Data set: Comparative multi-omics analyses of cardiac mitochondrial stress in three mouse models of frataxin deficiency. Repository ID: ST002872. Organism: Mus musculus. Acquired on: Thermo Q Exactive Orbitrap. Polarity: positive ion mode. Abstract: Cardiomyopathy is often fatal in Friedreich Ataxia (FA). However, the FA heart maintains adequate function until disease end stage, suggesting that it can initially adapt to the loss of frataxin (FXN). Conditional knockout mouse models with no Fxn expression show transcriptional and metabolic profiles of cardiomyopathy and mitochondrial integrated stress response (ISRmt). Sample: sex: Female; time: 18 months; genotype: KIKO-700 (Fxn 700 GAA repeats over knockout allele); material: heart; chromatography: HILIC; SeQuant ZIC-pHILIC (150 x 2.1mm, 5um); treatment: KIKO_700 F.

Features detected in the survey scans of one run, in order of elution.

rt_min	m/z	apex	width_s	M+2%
1.83	747.592	9.0e4	5	-
1.83	628.195	8.2e4	14	40
1.83	598.453	8.0e4	9	-
1.83	759.222	5.6e4	10	-
1.83	371.101	5.3e4	12	-
1.83	609.903	5.2e4	7	-
1.83	911.627	5.2e4	8	-
1.83	83.058	5.0e4	43	-
1.83	795.544	4.7e4	9	-
1.83	94.291	4.5e4	6	-
1.83	884.594	4.2e4	6	-
1.83	87.842	3.5e4	5	-
1.85	664.462	3.3e5	11	-
1.85	741.479	1.8e5	9	-
1.85	752.516	1.7e5	10	-
1.85	785.506	1.5e5	9	-
1.85	631.414	1.4e5	10	-
1.85	796.541	1.1e5	11	-
1.85	600.468	1.1e5	10	-
1.85	610.184	1.1e5	9	37
1.85	684.203	9.0e4	11	42
1.85	735.461	8.6e4	10	-
1.85	453.839	7.6e4	8	-
1.85	758.222	7.0e4	15	-
1.85	779.487	7.0e4	7	-
1.85	702.213	6.6e4	9	-
1.85	600.432	6.0e4	10	-
1.85	639.411	5.7e4	7	-
1.85	853.586	5.5e4	8	-
1.85	444.331	5.2e4	5	-
1.87	620.437	3.1e5	10	-
1.87	770.668	2.8e5	9	-
1.87	576.411	2.8e5	11	-
1.87	532.385	2.4e5	10	-
1.87	719.466	2.4e5	9	-
1.87	708.489	2.4e5	10	-
1.87	675.441	1.9e5	9	-
1.87	806.570	1.7e5	9	-
1.87	488.358	1.4e5	11	-
1.87	556.442	1.3e5	11	-
1.87	669.422	1.1e5	10	-
1.87	783.663	1.1e5	10	-
1.87	691.435	1.0e5	11	-
1.87	713.448	9.7e4	11	-
1.87	757.474	9.1e4	9	-
1.87	769.671	8.2e4	9	-
1.87	840.568	7.8e4	10	-
1.87	683.438	7.5e4	11	-
1.87	614.448	6.6e4	10	-
1.87	661.424	6.5e4	7	-
1.87	730.459	6.3e4	11	-
1.87	741.640	6.3e4	6	-
1.87	705.450	6.2e4	9	-
1.87	393.265	5.4e4	7	-
1.87	851.543	5.1e4	6	-
1.87	463.131	4.8e4	12	-
1.87	830.570	4.8e4	5	-
1.87	450.379	4.7e4	5	-
1.87	658.473	4.5e4	6	-
1.87	617.400	4.4e4	5	-
1.87	114.063	4.3e4	19	-
1.87	771.488	3.7e4	6	-
1.87	833.241	3.1e4	11	-
1.89	742.637	3.2e5	7	-
1.89	540.411	2.8e5	11	-
1.89	468.390	1.5e5	11	-
1.89	542.390	1.5e5	10	-
1.89	512.416	1.3e5	11	-
1.89	484.347	1.2e5	12	-
1.89	808.020	1.1e5	10	-
1.89	647.409	1.0e5	10	-
1.89	609.400	9.3e4	11	-
1.89	644.494	8.4e4	10	-
1.89	829.531	7.7e4	10	-
1.89	603.382	7.6e4	9	-
1.89	426.305	6.9e4	10	-
1.89	587.388	6.9e4	7	-
1.89	581.369	6.8e4	11	-
1.89	688.520	6.5e4	10	-
1.89	556.406	6.1e4	14	-
1.89	714.606	6.1e4	6	-
1.89	727.464	5.7e4	7	-
1.89	774.485	5.0e4	9	-
1.89	686.433	4.9e4	9	-
1.89	438.197	3.9e4	5	-
1.89	642.406	3.8e4	7	-
1.91	424.327	2.9e5	16	-
1.91	768.538	2.1e5	10	-
1.91	498.364	2.0e5	11	-
1.91	434.313	1.6e5	16	-
1.91	424.363	1.4e5	10	-
1.91	281.138	1.2e5	12	-
1.91	119.086	1.2e5	12	-
1.91	420.223	1.0e5	16	-
1.91	418.243	9.6e4	12	-
1.91	625.395	9.5e4	12	-
1.91	325.201	9.5e4	11	-
1.91	380.337	8.9e4	11	-
1.91	450.270	8.3e4	11	-
1.91	392.254	7.9e4	10	-
